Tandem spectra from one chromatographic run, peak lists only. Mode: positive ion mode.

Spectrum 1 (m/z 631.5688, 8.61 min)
{"peaks": {"250.253": 9.5,"251.257": 6.6,"262.254": 100.0,"263.258": 78.7,"280.265": 16.4,"281.268": 12.1,"293.212": 4.7,"368.389": 2.6,"369.394": 3.6,"601.612": 8.2,"613.612": 35.6,"629.626": 4.6}}

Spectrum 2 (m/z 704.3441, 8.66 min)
{"peaks": {"81.070": 4.4,"184.075": 6.6,"407.314": 100.0,"473.363": 14.0,"599.504": 41.5}}

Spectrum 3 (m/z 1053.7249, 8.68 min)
{"peaks": {"195.037": 41.1,"487.345": 8.6,"603.533": 7.1,"740.586": 8.5,"769.596": 100.0,"795.617": 6.9,"815.590": 15.7,"815.617": 19.4,"821.632": 98.4,"829.615": 35.1,"835.646": 93.1,"841.622": 15.7,"863.662": 6.4,"877.689": 7.4,"887.624": 36.2,"893.646": 9.1,"1014.836": 11.0,"1035.720": 12.5}}

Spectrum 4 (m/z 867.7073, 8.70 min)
{"peaks": {"277.217": 3.1,"539.448": 1.9,"557.457": 1.9,"573.489": 14.4,"585.456": 1.3,"587.469": 12.2,"589.481": 2.4,"595.473": 2.6,"611.469": 4.9,"613.484": 23.9,"631.495": 1.1,"727.590": 2.3,"729.605": 1.1,"753.605": 1.3,"767.620": 4.3,"849.699": 27.3,"864.958": 1.8,"867.709": 100.0}}

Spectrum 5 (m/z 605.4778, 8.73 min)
{"peaks": {"71.088": 0.6,"95.088": 0.6,"109.103": 0.6,"177.125": 0.6,"265.217": 0.5,"265.259": 1.1,"275.202": 1.5,"292.295": 0.7,"293.212": 21.2,"311.225": 0.6,"323.226": 0.6,"587.467": 1.1,"603.568": 0.9,"603.643": 0.6,"605.478": 100.0}}

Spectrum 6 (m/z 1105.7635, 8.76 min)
{"peaks": {"116.969": 8.4,"195.036": 100.0,"962.789": 10.5,"980.789": 7.5,"1087.753": 24.7,"1105.758": 100.0}}

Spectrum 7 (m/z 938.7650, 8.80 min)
{"peaks": {"313.275": 6.5,"339.291": 4.7,"437.363": 3.7,"463.379": 3.8,"467.375": 27.3,"479.374": 10.9,"493.390": 31.0,"505.390": 18.5,"513.379": 7.2,"519.405": 5.4,"527.396": 6.3,"539.395": 11.4,"553.410": 7.6,"577.521": 64.3,"812.663": 5.5,"826.679": 3.9,"935.789": 4.1,"938.767": 100.0}}

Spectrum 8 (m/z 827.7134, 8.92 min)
{"peaks": {"243.212": 1.1,"261.221": 4.1,"285.243": 0.8,"313.274": 0.9,"317.248": 1.3,"497.436": 1.1,"515.444": 0.6,"525.465": 1.2,"543.476": 0.9,"545.455": 4.5,"547.472": 0.6,"549.488": 11.1,"571.471": 8.9,"573.489": 3.8,"599.503": 11.1,"809.702": 7.7,"825.083": 1.0,"827.713": 100.0}}

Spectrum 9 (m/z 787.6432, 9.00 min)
{"peaks": {"184.075": 8.8,"263.240": 1.5,"439.352": 1.4,"457.370": 2.1,"491.375": 2.0,"505.392": 3.2,"507.406": 15.3,"513.396": 2.6,"530.397": 2.2,"531.404": 44.0,"533.422": 2.1,"533.446": 1.5,"575.507": 14.7,"673.540": 1.4,"769.632": 8.5,"769.666": 2.4,"785.094": 1.4,"787.639": 100.0}}

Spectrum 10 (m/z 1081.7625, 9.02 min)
{"peaks": {"116.969": 7.5,"195.036": 100.0,"1047.754": 2.2,"1063.745": 13.8,"1063.774": 8.4,"1081.763": 72.9}}

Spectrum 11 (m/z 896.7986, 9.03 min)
{"peaks": {"277.217": 8.0,"540.449": 4.6,"558.459": 5.3,"596.476": 7.1,"600.505": 4.1,"601.519": 24.4,"602.522": 45.8,"613.483": 35.1,"614.486": 69.7,"615.498": 21.7,"616.501": 43.7,"632.496": 4.3,"756.621": 8.1,"782.637": 4.7,"796.653": 14.6,"878.731": 100.0,"879.742": 9.4,"893.896": 6.9}}

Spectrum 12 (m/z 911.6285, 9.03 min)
{"peaks": {"277.217": 16.5,"278.222": 5.6,"540.453": 5.1,"599.503": 17.1,"600.509": 27.9,"601.517": 16.6,"602.521": 19.9,"613.484": 49.5,"614.485": 86.2,"615.502": 8.5,"616.498": 14.8,"740.594": 6.8,"876.721": 6.6,"878.732": 25.3,"893.717": 33.4,"894.727": 100.0,"896.738": 45.8,"911.633": 7.9}}

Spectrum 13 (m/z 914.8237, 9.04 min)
{"peaks": {"493.385": 4.9,"597.487": 12.3,"599.504": 21.6,"601.516": 17.5,"602.522": 20.4,"603.528": 22.9,"604.539": 6.6,"613.484": 5.0,"614.487": 16.7,"615.491": 20.8,"616.502": 13.4,"617.505": 18.4,"631.493": 10.2,"632.496": 18.9,"814.681": 15.2,"879.745": 100.0,"896.747": 13.6,"897.746": 50.4}}

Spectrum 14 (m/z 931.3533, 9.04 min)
{"peaks": {"261.222": 6.6,"277.217": 12.4,"339.290": 7.1,"491.374": 6.5,"597.489": 30.2,"599.504": 23.7,"601.520": 100.0,"613.484": 68.6,"615.499": 56.1,"631.493": 12.2,"755.618": 11.4,"795.651": 11.2,"861.733": 7.8,"877.729": 30.7,"879.745": 86.8,"895.739": 63.3,"896.745": 7.0,"912.767": 18.6}}

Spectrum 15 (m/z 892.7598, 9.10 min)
{"peaks": {"261.222": 4.0,"277.217": 6.3,"559.473": 6.5,"563.504": 52.7,"575.467": 20.4,"589.482": 8.3,"597.487": 4.6,"599.504": 9.4,"601.483": 14.0,"603.514": 3.8,"615.499": 27.5,"823.723": 5.2,"839.711": 11.4,"841.727": 29.8,"857.724": 33.4,"874.744": 10.3,"879.737": 10.1,"892.755": 100.0}}

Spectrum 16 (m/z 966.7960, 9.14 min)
{"peaks": {"339.292": 1.6,"341.307": 2.0,"465.397": 1.5,"493.389": 10.0,"495.405": 9.3,"505.390": 5.2,"507.405": 3.4,"519.406": 1.8,"521.420": 1.8,"539.396": 2.5,"541.410": 2.5,"553.409": 2.3,"555.426": 2.0,"565.411": 1.4,"603.535": 1.6,"605.551": 24.7,"840.695": 1.9,"966.798": 100.0}}

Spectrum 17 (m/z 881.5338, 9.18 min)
{"peaks": {"261.222": 10.2,"277.216": 17.0,"278.220": 6.0,"313.275": 7.1,"551.503": 59.5,"552.507": 80.7,"573.487": 22.1,"574.491": 33.2,"589.483": 63.8,"590.486": 100.0,"599.504": 14.5,"812.719": 8.5,"828.715": 15.7,"829.730": 6.9,"830.731": 38.8,"845.720": 5.8,"846.726": 33.6,"863.749": 20.7}}

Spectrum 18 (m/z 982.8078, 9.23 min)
{"peaks": {"313.254": 1.9,"339.290": 2.8,"567.440": 1.7,"599.502": 2.1,"601.519": 22.6,"615.498": 5.9,"649.522": 8.0,"651.532": 3.8,"653.552": 7.5,"665.513": 10.9,"667.530": 5.7,"807.647": 3.2,"847.686": 4.9,"929.759": 10.7,"931.776": 25.3,"947.768": 22.1,"964.796": 9.1,"982.807": 100.0}}

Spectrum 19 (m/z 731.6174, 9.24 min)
{"peaks": {"313.273": 4.8,"333.175": 0.6,"365.315": 0.6,"383.333": 0.8,"401.340": 7.3,"419.351": 1.7,"457.375": 0.5,"474.366": 0.5,"475.379": 16.8,"695.591": 0.6,"713.607": 14.5,"729.309": 0.8,"731.618": 100.0}}

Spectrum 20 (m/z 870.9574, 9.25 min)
{"peaks": {"151.112": 2.4,"277.217": 26.2,"278.220": 12.7,"575.503": 25.2,"576.507": 48.4,"577.521": 4.2,"578.522": 2.7,"587.469": 2.6,"588.470": 4.1,"589.482": 26.3,"590.486": 50.0,"599.503": 2.9,"613.483": 44.1,"614.486": 100.0,"615.500": 4.2,"616.502": 4.0,"852.727": 5.9,"853.734": 2.4}}

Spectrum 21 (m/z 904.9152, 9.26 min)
{"peaks": {"313.274": 12.3,"551.504": 81.8,"575.504": 85.0,"577.519": 100.0,"587.466": 11.2,"587.501": 17.4,"589.501": 23.3,"597.485": 16.1,"601.519": 22.2,"605.476": 32.4,"607.492": 26.1,"613.483": 54.6,"631.492": 70.0,"851.719": 22.4,"853.729": 58.4,"869.740": 80.6,"886.750": 28.0,"887.736": 25.8}}

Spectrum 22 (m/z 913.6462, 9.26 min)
{"peaks": {"195.036": 6.3,"277.217": 10.8,"278.219": 4.6,"597.484": 3.4,"598.489": 5.1,"599.501": 17.6,"600.506": 32.3,"601.516": 14.4,"602.521": 24.4,"613.481": 20.6,"614.486": 40.1,"615.497": 39.7,"616.501": 70.3,"825.653": 3.0,"878.735": 12.9,"895.727": 17.1,"896.742": 100.0,"913.648": 5.1}}

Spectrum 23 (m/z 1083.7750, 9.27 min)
{"peaks": {"116.969": 8.2,"195.037": 90.2,"598.481": 2.2,"929.753": 2.4,"929.790": 3.1,"943.654": 2.8,"1065.777": 27.9,"1083.779": 100.0}}

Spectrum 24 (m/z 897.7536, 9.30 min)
{"peaks": {"277.218": 8.5,"339.291": 3.1,"475.379": 3.3,"477.395": 3.2,"595.472": 3.1,"597.487": 3.9,"603.534": 42.9,"613.483": 29.8,"615.498": 62.9,"617.513": 13.6,"631.494": 3.2,"757.634": 6.7,"759.647": 3.2,"773.629": 3.4,"797.665": 5.8,"879.744": 45.7,"894.900": 3.9,"897.754": 100.0}}

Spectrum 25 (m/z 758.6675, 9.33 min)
{"peaks": {"184.074": 85.2,"262.255": 51.0,"263.258": 40.8,"264.267": 30.6,"265.274": 23.0,"340.294": 9.1,"341.308": 10.0,"400.328": 16.0,"419.355": 8.5,"473.361": 49.0,"474.368": 73.2,"475.381": 15.7,"476.380": 13.5,"501.485": 29.7,"502.492": 23.3,"503.500": 11.4,"504.512": 10.6,"740.628": 100.0}}

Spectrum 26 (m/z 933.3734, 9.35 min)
{"peaks": {"277.217": 13.3,"597.491": 19.4,"599.503": 23.1,"601.520": 17.1,"603.535": 100.0,"604.536": 17.7,"613.484": 51.0,"614.487": 10.9,"615.497": 54.2,"616.500": 8.5,"617.515": 25.6,"879.746": 23.6,"880.751": 10.8,"881.759": 74.4,"882.761": 22.1,"897.752": 68.9,"898.754": 22.1,"914.780": 17.8}}

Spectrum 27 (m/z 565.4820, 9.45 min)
{"peaks": {"95.087": 0.9,"116.969": 2.2,"195.037": 11.5,"237.092": 0.7,"253.217": 1.1,"268.952": 1.5,"310.998": 3.7,"329.008": 6.1,"371.054": 36.1,"565.481": 100.0}}

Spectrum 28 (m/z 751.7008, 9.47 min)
{"peaks": {"439.377": 50.1,"453.394": 66.9,"454.398": 100.0,"467.371": 35.0,"467.407": 30.8,"477.395": 34.5,"478.397": 66.6,"491.409": 31.8,"492.414": 61.4,"493.424": 66.1,"494.427": 26.5,"495.403": 37.1,"506.427": 22.6,"521.455": 68.2,"549.485": 54.8,"562.489": 73.9,"576.506": 75.4,"579.532": 25.9}}

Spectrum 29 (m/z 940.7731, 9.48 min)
{"peaks": {"601.519": 2.9,"605.550": 1.5,"615.497": 1.9,"617.513": 2.0,"619.529": 1.7,"627.534": 3.0,"641.514": 2.2,"643.528": 1.8,"667.528": 2.1,"770.635": 2.2,"771.644": 1.4,"800.646": 2.2,"822.663": 1.8,"851.672": 6.1,"852.677": 30.9,"922.757": 21.9,"923.766": 6.7,"940.768": 100.0}}

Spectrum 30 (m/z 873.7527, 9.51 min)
{"peaks": {"259.206": 2.8,"277.217": 14.2,"505.390": 1.9,"533.420": 2.1,"571.474": 2.1,"575.503": 3.6,"577.517": 12.4,"579.535": 61.7,"589.483": 57.4,"590.486": 1.9,"591.497": 13.6,"593.514": 3.5,"599.504": 2.2,"616.503": 3.0,"617.514": 75.6,"749.631": 2.9,"855.742": 17.1,"873.752": 100.0}}

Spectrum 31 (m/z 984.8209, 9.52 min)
{"peaks": {"313.253": 2.5,"329.248": 2.2,"339.290": 2.7,"601.519": 2.7,"603.535": 31.9,"605.549": 2.2,"631.563": 2.8,"649.521": 4.2,"651.537": 9.4,"653.555": 2.4,"665.513": 4.7,"667.530": 15.0,"669.546": 2.5,"931.777": 9.4,"933.789": 25.8,"949.787": 16.1,"966.808": 9.2,"984.823": 100.0}}

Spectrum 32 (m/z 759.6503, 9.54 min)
{"peaks": {"184.075": 4.5,"185.079": 1.0,"264.268": 15.2,"265.272": 8.6,"281.265": 1.1,"341.305": 2.4,"401.344": 5.1,"419.357": 1.6,"457.371": 1.0,"475.378": 12.2,"502.497": 4.4,"503.414": 1.1,"503.503": 10.3,"723.627": 1.3,"741.638": 12.0,"757.205": 1.1,"757.225": 1.1,"759.649": 100.0}}

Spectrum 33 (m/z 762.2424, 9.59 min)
{"peaks": {"184.078": 14.6,"264.270": 100.0,"264.294": 8.3,"265.271": 14.1,"266.274": 18.0,"280.269": 14.5,"467.413": 4.4,"489.393": 2.3,"491.399": 6.8,"496.382": 9.1,"502.513": 4.6,"575.491": 2.5}}

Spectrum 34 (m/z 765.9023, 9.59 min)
{"peaks": {"263.238": 10.4,"264.241": 6.4,"465.394": 12.7,"466.398": 18.5,"467.409": 62.4,"468.412": 73.1,"491.409": 68.1,"492.412": 90.2,"494.428": 7.2,"519.440": 17.3,"520.444": 34.7,"547.472": 15.4,"548.475": 37.7,"575.502": 52.1,"576.506": 100.0,"578.520": 15.5,"604.538": 14.7,"748.652": 7.2}}

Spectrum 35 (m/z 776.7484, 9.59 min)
{"peaks": {"264.270": 39.0,"280.266": 2.8,"467.409": 8.0,"468.413": 10.9,"479.412": 5.0,"491.410": 9.2,"492.413": 11.6,"502.498": 28.6,"503.408": 3.2,"520.443": 4.7,"547.471": 3.3,"548.475": 4.4,"575.504": 11.6,"576.507": 14.4,"603.534": 3.7,"604.535": 3.4,"758.738": 100.0,"776.747": 15.6}}

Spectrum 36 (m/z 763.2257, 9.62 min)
{"peaks": {"155.144": 13.8,"184.075": 16.3,"268.266": 10.6,"453.389": 95.6,"465.391": 35.6,"467.409": 43.9,"479.398": 40.5,"481.423": 28.4,"491.406": 60.0,"491.418": 18.4,"493.421": 100.0,"509.461": 12.5,"535.478": 25.7,"547.479": 13.0,"563.496": 58.6,"563.519": 6.6,"575.503": 17.7,"577.535": 17.8}}

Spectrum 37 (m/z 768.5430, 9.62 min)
{"peaks": {"466.390": 14.5,"467.378": 17.8,"467.411": 12.1,"468.408": 36.4,"469.406": 12.9,"469.426": 24.8,"470.417": 39.9,"471.425": 23.1,"493.412": 48.1,"494.419": 47.5,"495.421": 19.9,"496.434": 11.6,"550.485": 19.3,"578.514": 39.2,"578.537": 16.2,"579.522": 49.4,"581.539": 10.8,"627.534": 100.0}}

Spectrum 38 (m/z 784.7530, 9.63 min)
{"peaks": {"184.074": 0.8,"262.254": 5.9,"264.270": 31.0,"280.264": 2.1,"500.483": 1.8,"502.498": 22.3,"528.515": 2.8,"546.525": 0.6,"782.260": 1.0,"784.753": 100.0}}

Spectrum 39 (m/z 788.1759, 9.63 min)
{"peaks": {"184.071": 13.3,"262.252": 16.0,"262.272": 2.6,"264.268": 100.0,"264.294": 7.6,"265.273": 21.6,"266.278": 21.3,"280.261": 3.3,"493.436": 8.0,"502.484": 10.8,"502.503": 10.8,"502.523": 5.4,"504.504": 11.7,"505.503": 3.6,"549.480": 3.8,"603.536": 11.8,"784.646": 30.3}}

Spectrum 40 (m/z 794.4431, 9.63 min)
{"peaks": {"492.412": 32.8,"493.419": 80.1,"494.423": 100.0,"495.429": 87.0,"496.437": 74.3,"497.439": 14.9,"519.432": 19.8,"520.439": 30.3,"521.456": 21.9,"575.493": 14.7,"576.496": 18.5,"577.513": 17.4,"578.521": 17.0,"602.515": 13.6,"603.524": 71.4,"604.528": 73.4,"776.675": 23.9,"777.680": 15.7}}

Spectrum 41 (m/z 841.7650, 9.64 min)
{"peaks": {"203.181": 5.4,"257.212": 6.0,"269.227": 5.2,"287.238": 7.2,"288.241": 4.4,"337.275": 7.1,"338.278": 4.2,"519.441": 61.4,"520.445": 100.0,"543.441": 16.8,"544.444": 32.2,"570.462": 7.3,"573.488": 9.8,"574.492": 21.2,"600.507": 10.3,"623.506": 10.7,"624.506": 33.6,"824.684": 39.5}}

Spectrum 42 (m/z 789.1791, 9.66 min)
{"peaks": {"184.071": 5.6,"245.225": 6.4,"250.251": 71.4,"263.234": 26.6,"268.260": 20.2,"491.375": 18.2,"491.412": 100.0,"491.435": 13.6,"493.423": 61.8,"506.487": 13.8,"515.412": 27.9,"519.451": 42.1,"543.446": 9.6,"545.498": 86.2,"601.511": 20.1,"771.658": 22.8,"773.645": 17.1,"773.675": 34.2}}

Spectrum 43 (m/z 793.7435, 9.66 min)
{"peaks": {"491.407": 14.3,"492.413": 39.3,"493.417": 72.5,"494.423": 100.0,"495.431": 82.6,"496.434": 58.0,"518.430": 15.3,"519.433": 30.4,"520.437": 30.9,"548.470": 14.1,"575.497": 23.5,"576.502": 29.1,"577.510": 24.5,"578.515": 25.0,"602.523": 26.0,"603.525": 61.1,"604.529": 81.1,"776.676": 34.6}}

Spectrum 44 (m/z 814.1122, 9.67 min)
{"peaks": {"184.071": 28.7,"203.179": 6.0,"262.262": 20.5,"263.253": 34.3,"264.268": 13.7,"265.276": 3.4,"467.416": 20.6,"513.384": 4.8,"519.440": 9.6,"520.426": 14.5,"531.541": 24.3,"533.389": 9.8,"573.473": 20.2,"628.534": 15.9,"795.633": 100.0,"795.664": 83.4,"795.696": 11.9}}

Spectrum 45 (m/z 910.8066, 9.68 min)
{"peaks": {"313.275": 5.0,"575.504": 33.2,"577.520": 5.2,"578.528": 6.8,"579.534": 100.0,"591.499": 19.5,"599.505": 20.7,"601.514": 9.4,"603.538": 26.0,"605.550": 5.8,"607.560": 4.9,"611.524": 5.7,"612.470": 6.2,"613.477": 14.7,"619.531": 19.3,"875.714": 12.7,"892.711": 5.2,"893.713": 81.1}}

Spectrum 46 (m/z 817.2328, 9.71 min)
{"peaks": {"263.238": 4.2,"517.425": 13.6,"519.441": 100.0,"521.456": 10.2,"543.441": 2.5,"545.456": 4.4,"547.472": 4.2,"571.472": 5.0,"573.488": 4.2,"599.503": 65.5,"601.518": 11.1,"781.669": 2.8,"799.680": 23.1}}

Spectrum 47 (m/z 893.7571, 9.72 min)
{"peaks": {"571.472": 5.3,"572.476": 9.0,"577.518": 29.4,"578.523": 55.7,"579.525": 5.1,"580.527": 4.9,"592.499": 7.8,"593.513": 31.4,"594.517": 53.2,"595.470": 6.0,"596.475": 11.8,"597.487": 7.9,"598.489": 14.4,"599.502": 4.2,"600.509": 5.7,"619.528": 49.7,"620.533": 100.0,"876.756": 23.1}}

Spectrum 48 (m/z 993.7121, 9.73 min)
{"peaks": {"116.969": 9.2,"195.037": 100.0,"599.500": 3.8,"608.561": 2.9,"627.533": 4.7,"631.555": 2.5,"633.580": 12.3,"645.538": 4.0,"652.536": 4.5,"680.587": 4.1,"821.635": 4.5,"823.674": 2.6,"905.719": 32.7,"975.699": 2.5,"975.793": 22.7,"975.835": 8.9,"976.806": 12.3,"993.716": 74.9}}

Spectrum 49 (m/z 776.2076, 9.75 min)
{"peaks": {"135.116": 3.9,"183.175": 7.3,"211.205": 7.4,"219.212": 4.5,"237.225": 4.4,"239.236": 3.9,"247.241": 6.2,"265.252": 9.4,"285.245": 3.4,"467.409": 72.8,"469.412": 3.6,"491.853": 2.9,"493.423": 68.2,"495.440": 41.2,"521.455": 100.0,"523.476": 8.3,"549.485": 95.3,"577.518": 51.2}}

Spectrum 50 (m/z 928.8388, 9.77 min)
{"peaks": {"277.217": 18.4,"599.503": 18.2,"601.518": 51.1,"603.536": 41.2,"615.499": 57.3,"616.500": 95.3,"617.515": 44.6,"618.515": 26.6,"629.512": 51.0,"631.531": 35.1,"633.583": 43.9,"634.586": 93.5,"643.531": 19.6,"644.532": 40.7,"645.542": 26.9,"646.546": 60.1,"910.794": 100.0,"911.773": 28.5}}

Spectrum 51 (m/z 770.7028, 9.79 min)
{"peaks": {"468.414": 7.0,"469.418": 16.5,"470.421": 14.9,"471.423": 7.8,"494.431": 7.0,"495.432": 19.5,"496.435": 24.6,"497.439": 15.6,"523.464": 7.8,"524.467": 10.4,"525.472": 7.7,"551.493": 6.9,"552.498": 13.9,"553.503": 10.3,"579.526": 10.8,"580.528": 19.0,"581.530": 21.4,"770.705": 100.0}}

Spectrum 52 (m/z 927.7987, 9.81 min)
{"peaks": {"277.217": 2.7,"547.475": 1.4,"577.518": 4.1,"579.531": 1.5,"591.498": 1.7,"593.521": 1.3,"601.524": 1.4,"603.542": 1.8,"615.500": 12.4,"617.516": 2.8,"619.527": 2.8,"633.582": 12.8,"643.528": 4.8,"645.541": 10.5,"647.560": 1.3,"787.685": 1.4,"909.789": 8.9,"927.797": 100.0}}

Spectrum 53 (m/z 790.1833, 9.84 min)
{"peaks": {"264.270": 90.5,"265.273": 80.2,"266.279": 22.1,"267.277": 9.1,"489.393": 12.3,"491.400": 61.7,"493.419": 98.8,"504.522": 100.0,"519.441": 63.4,"771.635": 77.3,"771.667": 77.3}}

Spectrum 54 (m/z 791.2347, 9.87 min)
{"peaks": {"257.209": 11.0,"313.278": 12.2,"491.411": 11.4,"493.426": 64.5,"495.441": 85.6,"495.479": 3.8,"519.448": 100.0,"547.474": 18.1,"575.507": 95.5,"575.533": 24.8,"575.553": 4.1,"601.518": 33.8,"603.541": 21.1,"603.570": 12.7,"606.542": 8.5}}

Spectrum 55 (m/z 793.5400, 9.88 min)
{"peaks": {"263.239": 6.2,"491.411": 10.8,"492.415": 14.8,"493.426": 14.6,"494.430": 20.5,"495.442": 64.6,"496.446": 85.1,"519.441": 55.5,"520.446": 87.3,"522.461": 6.1,"547.473": 21.1,"548.477": 40.2,"575.504": 47.3,"576.508": 100.0,"578.522": 6.3,"603.535": 12.2,"604.538": 31.2,"776.684": 4.9}}

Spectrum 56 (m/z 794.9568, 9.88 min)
{"peaks": {"492.415": 13.5,"493.421": 19.0,"494.429": 18.8,"495.439": 46.4,"496.446": 82.6,"497.448": 74.4,"519.442": 23.7,"520.446": 74.1,"521.449": 80.7,"523.463": 6.2,"547.472": 8.5,"548.476": 30.4,"549.480": 37.5,"575.504": 16.0,"576.508": 66.5,"577.511": 100.0,"604.539": 16.9,"605.542": 31.9}}

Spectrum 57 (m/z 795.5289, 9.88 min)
{"peaks": {"492.413": 16.0,"493.419": 22.5,"494.424": 24.4,"495.438": 45.1,"496.444": 86.7,"497.447": 100.0,"498.453": 38.3,"520.445": 67.1,"521.448": 96.9,"522.453": 43.5,"548.477": 24.2,"549.478": 38.6,"550.478": 21.8,"576.508": 53.5,"577.511": 99.1,"578.513": 58.3,"605.543": 28.7,"606.544": 19.8}}

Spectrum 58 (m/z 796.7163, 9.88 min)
{"peaks": {"494.419": 5.1,"495.429": 5.4,"496.441": 8.6,"497.446": 10.5,"498.452": 14.8,"499.454": 8.0,"521.447": 11.7,"522.452": 14.1,"523.454": 6.2,"549.473": 4.5,"550.483": 6.9,"551.487": 5.6,"576.502": 4.6,"577.510": 10.6,"578.514": 13.9,"579.516": 13.3,"606.541": 5.1,"796.720": 100.0}}

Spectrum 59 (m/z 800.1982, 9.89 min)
{"peaks": {"111.119": 6.5,"495.463": 3.4,"517.416": 5.3,"521.442": 19.3,"525.462": 3.5,"597.501": 5.6,"797.660": 100.0,"797.683": 58.4}}

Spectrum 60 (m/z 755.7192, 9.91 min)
{"peaks": {"453.398": 3.5,"454.396": 9.0,"467.405": 13.4,"468.410": 18.1,"481.424": 53.5,"482.428": 100.0,"495.441": 29.2,"496.444": 60.2,"509.454": 24.5,"510.460": 49.4,"523.476": 5.8,"524.478": 16.8,"537.485": 23.4,"538.492": 57.5,"551.506": 9.2,"552.507": 34.6,"565.518": 10.7,"566.521": 19.1}}

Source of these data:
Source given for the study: Homo sapiens/Rattus norvegicus
Study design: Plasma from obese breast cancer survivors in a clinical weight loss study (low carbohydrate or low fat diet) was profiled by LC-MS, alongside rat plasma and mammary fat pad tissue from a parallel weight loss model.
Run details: method: QTOF positive mode
Study: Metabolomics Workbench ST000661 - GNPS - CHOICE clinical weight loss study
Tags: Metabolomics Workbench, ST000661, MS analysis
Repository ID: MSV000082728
